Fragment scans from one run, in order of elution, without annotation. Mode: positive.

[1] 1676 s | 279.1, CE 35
103.9 <0.059>
132.9 <0.180>
149.9 <1.000>
262.1 <0.073>

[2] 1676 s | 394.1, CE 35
232.0 <0.054>
249.0 <0.049>
250.0 <0.112>
265.1 <0.203>
266.2 <0.251>
267.0 <1.000>
321.1 <0.046>

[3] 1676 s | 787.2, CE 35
249.0 <0.047>
265.2 <0.225>
266.1 <0.156>
394.1 <1.000>
395.1 <0.792>
396.1 <0.452>

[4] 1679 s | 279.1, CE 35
103.9 <0.062>
132.9 <0.167>
149.9 <1.000>
262.1 <0.076>

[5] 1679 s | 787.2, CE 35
265.0 <0.114>
394.1 <1.000>
395.0 <0.305>

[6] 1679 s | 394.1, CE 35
232.0 <0.051>
249.0 <0.065>
250.1 <0.116>
265.1 <0.302>
266.1 <0.448>
267.0 <1.000>
321.1 <0.045>

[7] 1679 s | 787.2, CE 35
247.6 <0.049>
265.1 <0.188>
266.0 <0.072>
267.1 <0.073>
394.1 <1.000>
395.1 <0.779>
396.1 <0.528>

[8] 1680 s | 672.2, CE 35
265.0 <0.122>
319.0 <0.040>
394.1 <1.000>
653.8 <0.041>

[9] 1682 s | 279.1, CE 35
103.9 <0.064>
133.0 <0.186>
149.9 <1.000>
262.1 <0.075>

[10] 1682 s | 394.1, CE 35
231.9 <0.052>
249.1 <0.063>
250.1 <0.104>
265.0 <0.215>
266.0 <0.307>
267.0 <1.000>

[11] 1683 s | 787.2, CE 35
265.0 <0.225>
265.9 <0.072>
267.1 <0.110>
394.1 <1.000>
395.1 <0.541>
396.0 <0.529>
558.2 <0.041>

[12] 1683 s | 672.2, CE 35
265.1 <0.118>
394.1 <1.000>

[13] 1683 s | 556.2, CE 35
226.1 <0.047>
238.1 <0.210>
256.0 <0.091>
265.0 <0.305>
274.0 <0.653>
472.1 <0.248>
502.2 <0.122>
520.2 <0.104>
538.2 <1.000>

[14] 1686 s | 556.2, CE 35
226.0 <0.042>
238.1 <0.164>
256.1 <0.107>
265.0 <0.296>
274.0 <0.603>
472.1 <0.232>
502.2 <0.117>
520.2 <0.107>
538.1 <1.000>

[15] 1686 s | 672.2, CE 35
265.1 <0.125>
394.1 <1.000>

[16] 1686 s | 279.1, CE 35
103.9 <0.071>
105.0 <0.068>
132.9 <0.199>
134.0 <0.186>
149.9 <0.930>
150.9 <1.000>
263.0 <0.161>

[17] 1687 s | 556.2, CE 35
238.1 <0.145>
256.0 <0.084>
265.0 <0.281>
274.0 <0.584>
472.1 <0.171>
502.2 <0.082>
520.1 <0.093>
538.1 <1.000>
539.1 <0.156>

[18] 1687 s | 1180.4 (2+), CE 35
1075.3 <0.392>
1538.5 <1.000>

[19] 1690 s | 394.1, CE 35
230.0 <0.053>
247.2 <0.055>
248.0 <0.102>
265.0 <1.000>
319.1 <0.041>

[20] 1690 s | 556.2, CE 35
226.0 <0.040>
238.0 <0.186>
256.0 <0.102>
265.0 <0.281>
274.0 <0.604>
472.2 <0.210>
502.1 <0.105>
520.1 <0.110>
538.1 <1.000>

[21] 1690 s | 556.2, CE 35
238.0 <0.157>
256.0 <0.088>
265.0 <0.296>
274.0 <0.619>
472.1 <0.179>
502.1 <0.084>
520.1 <0.099>
538.1 <1.000>
539.1 <0.140>

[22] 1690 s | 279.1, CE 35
104.0 <0.064>
104.9 <0.052>
132.9 <0.202>
133.9 <0.179>
149.9 <0.887>
150.9 <1.000>
263.1 <0.137>

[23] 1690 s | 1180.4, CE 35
713.2 <0.355>
1121.0 <0.532>
1125.4 <1.000>
1162.5 <0.423>

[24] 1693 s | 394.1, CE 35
229.9 <0.050>
247.2 <0.043>
248.0 <0.095>
265.0 <1.000>

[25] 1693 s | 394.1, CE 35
229.9 <0.041>
231.0 <0.053>
248.1 <0.119>
249.0 <0.110>
265.1 <0.774>
266.0 <1.000>
320.1 <0.053>

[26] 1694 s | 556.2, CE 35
238.1 <0.149>
256.0 <0.081>
265.1 <0.275>
274.0 <0.584>
472.2 <0.177>
502.1 <0.074>
520.1 <0.094>
538.1 <1.000>
539.1 <0.167>

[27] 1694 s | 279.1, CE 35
103.9 <0.065>
104.9 <0.059>
132.9 <0.157>
134.0 <0.158>
149.9 <0.960>
150.9 <1.000>
262.1 <0.043>
263.1 <0.109>

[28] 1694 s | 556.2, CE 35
226.1 <0.042>
238.0 <0.178>
239.1 <0.077>
240.1 <0.042>
256.0 <0.107>
265.1 <0.167>
266.1 <0.114>
267.1 <0.222>
274.0 <0.592>
275.1 <0.266>
276.1 <0.186>
473.3 <0.073>
474.1 <0.280>
504.3 <0.139>
521.0 <0.043>
522.1 <0.158>
538.4 <0.060>
539.3 <0.399>
540.2 <1.000>

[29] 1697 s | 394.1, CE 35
161.9 <0.040>
230.0 <0.060>
248.0 <0.106>
265.0 <1.000>
319.1 <0.043>

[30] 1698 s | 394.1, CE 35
229.9 <0.042>
230.9 <0.050>
248.0 <0.103>
249.0 <0.094>
265.0 <0.542>
266.0 <1.000>
320.1 <0.052>

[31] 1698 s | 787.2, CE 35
265.1 <0.157>
394.1 <1.000>

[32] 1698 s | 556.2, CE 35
225.9 <0.065>
238.0 <0.250>
239.0 <0.102>
256.1 <0.165>
257.1 <0.052>
265.0 <0.272>
266.0 <0.185>
267.1 <0.269>
274.0 <0.890>
275.0 <0.405>
276.0 <0.188>
473.2 <0.206>
474.2 <0.303>
503.0 <0.099>
504.2 <0.164>
521.0 <0.081>
522.0 <0.131>
538.6 <0.178>
539.3 <0.927>
540.2 <1.000>

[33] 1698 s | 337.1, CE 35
118.9 <0.044>
190.2 <0.052>
190.9 <0.210>
208.0 <1.000>

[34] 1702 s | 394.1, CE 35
231.0 <0.048>
248.0 <0.101>
249.0 <0.125>
265.1 <0.710>
266.0 <1.000>
320.2 <0.052>

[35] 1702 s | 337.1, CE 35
118.9 <0.047>
190.9 <0.216>
208.0 <1.000>

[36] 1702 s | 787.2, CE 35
265.1 <0.159>
394.1 <1.000>

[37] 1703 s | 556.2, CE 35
238.0 <0.178>
240.1 <0.050>
256.1 <0.103>
265.1 <0.120>
266.1 <0.090>
267.0 <0.199>
274.0 <0.548>
275.0 <0.155>
276.0 <0.172>
473.5 <0.063>
474.1 <0.262>
503.6 <0.043>
504.3 <0.104>
522.1 <0.124>
538.4 <0.047>
539.3 <0.225>
540.2 <1.000>

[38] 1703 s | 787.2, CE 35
265.0 <0.143>
394.1 <1.000>
395.2 <0.528>

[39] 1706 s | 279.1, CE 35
103.9 <0.064>
132.9 <0.195>
149.9 <1.000>
262.1 <0.070>

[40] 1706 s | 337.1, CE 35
118.9 <0.043>
190.1 <0.052>
191.0 <0.231>
208.0 <1.000>

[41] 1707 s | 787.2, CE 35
265.1 <0.163>
394.1 <1.000>

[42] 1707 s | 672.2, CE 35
265.1 <0.171>
394.1 <1.000>

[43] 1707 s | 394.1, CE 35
232.0 <0.042>
249.1 <0.061>
250.1 <0.098>
265.1 <0.235>
266.1 <0.323>
267.0 <1.000>
321.1 <0.046>

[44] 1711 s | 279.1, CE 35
103.9 <0.068>
132.9 <0.192>
149.9 <1.000>
262.0 <0.077>

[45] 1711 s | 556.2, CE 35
238.0 <0.172>
256.0 <0.114>
265.0 <0.331>
274.0 <0.638>
472.1 <0.214>
502.2 <0.132>
520.1 <0.139>
538.1 <1.000>

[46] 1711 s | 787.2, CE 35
265.0 <0.139>
394.1 <1.000>

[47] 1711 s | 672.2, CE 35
265.0 <0.141>
394.1 <1.000>

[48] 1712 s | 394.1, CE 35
232.0 <0.050>
249.0 <0.054>
250.0 <0.110>
265.0 <0.184>
266.0 <0.241>
267.0 <1.000>

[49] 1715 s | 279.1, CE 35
103.9 <0.065>
132.9 <0.192>
149.9 <1.000>
262.1 <0.071>

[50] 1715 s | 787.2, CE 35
265.1 <0.138>
394.1 <1.000>

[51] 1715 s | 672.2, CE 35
265.0 <0.170>
394.1 <1.000>

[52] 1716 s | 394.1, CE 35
232.0 <0.054>
248.0 <0.047>
249.0 <0.094>
250.1 <0.126>
265.1 <0.366>
266.1 <0.613>
267.0 <1.000>
321.1 <0.044>

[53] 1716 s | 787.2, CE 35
265.1 <0.131>
266.1 <0.045>
266.9 <0.105>
394.1 <1.000>
395.1 <0.388>
396.1 <0.790>

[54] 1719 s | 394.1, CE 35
229.9 <0.053>
248.0 <0.098>
265.0 <1.000>
319.1 <0.046>

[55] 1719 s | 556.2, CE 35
226.0 <0.046>
238.0 <0.187>
256.0 <0.129>
265.1 <0.336>
274.0 <0.709>
472.2 <0.226>
502.2 <0.126>
520.1 <0.121>
538.1 <1.000>

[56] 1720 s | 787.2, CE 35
230.0 <0.041>
265.1 <0.165>
267.2 <0.085>
319.1 <0.058>
394.1 <1.000>
395.1 <0.750>
396.1 <0.583>

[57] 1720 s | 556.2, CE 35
238.1 <0.150>
256.1 <0.087>
265.1 <0.286>
274.0 <0.593>
472.2 <0.172>
502.2 <0.086>
520.1 <0.104>
538.1 <1.000>
539.1 <0.063>

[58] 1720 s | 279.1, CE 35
103.9 <0.061>
104.8 <0.051>
132.9 <0.178>
133.9 <0.155>
149.9 <0.940>
150.9 <1.000>
263.1 <0.164>

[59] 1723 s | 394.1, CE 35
230.1 <0.041>
248.1 <0.096>
265.0 <1.000>

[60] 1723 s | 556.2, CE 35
238.0 <0.161>
256.0 <0.099>
265.1 <0.285>
274.0 <0.640>
472.2 <0.244>
502.2 <0.133>
520.1 <0.117>
538.2 <1.000>

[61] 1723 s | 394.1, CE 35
231.0 <0.057>
248.0 <0.090>
249.0 <0.119>
265.1 <0.650>
266.0 <1.000>
320.1 <0.059>

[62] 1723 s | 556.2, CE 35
238.1 <0.147>
256.0 <0.087>
265.0 <0.287>
274.0 <0.574>
472.2 <0.169>
502.2 <0.084>
520.1 <0.101>
538.1 <1.000>
539.2 <0.097>

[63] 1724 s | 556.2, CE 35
225.9 <0.048>
238.1 <0.179>
239.1 <0.093>
256.0 <0.115>
257.0 <0.069>
265.1 <0.251>
266.1 <0.203>
267.0 <0.210>
274.1 <0.712>
275.0 <0.368>
276.0 <0.149>
472.1 <0.040>
473.2 <0.195>
474.2 <0.209>
503.2 <0.073>
504.2 <0.131>
521.1 <0.112>
522.1 <0.093>
539.1 <1.000>
540.1 <0.913>

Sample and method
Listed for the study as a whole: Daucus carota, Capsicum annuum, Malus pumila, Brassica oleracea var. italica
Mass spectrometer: LTQ-FT (Thermo Fisher Scientific)
Sample: isolate: KDRI2022_SE62_KP012; organism: Allium cepa; tissue: peeled bulb
Project: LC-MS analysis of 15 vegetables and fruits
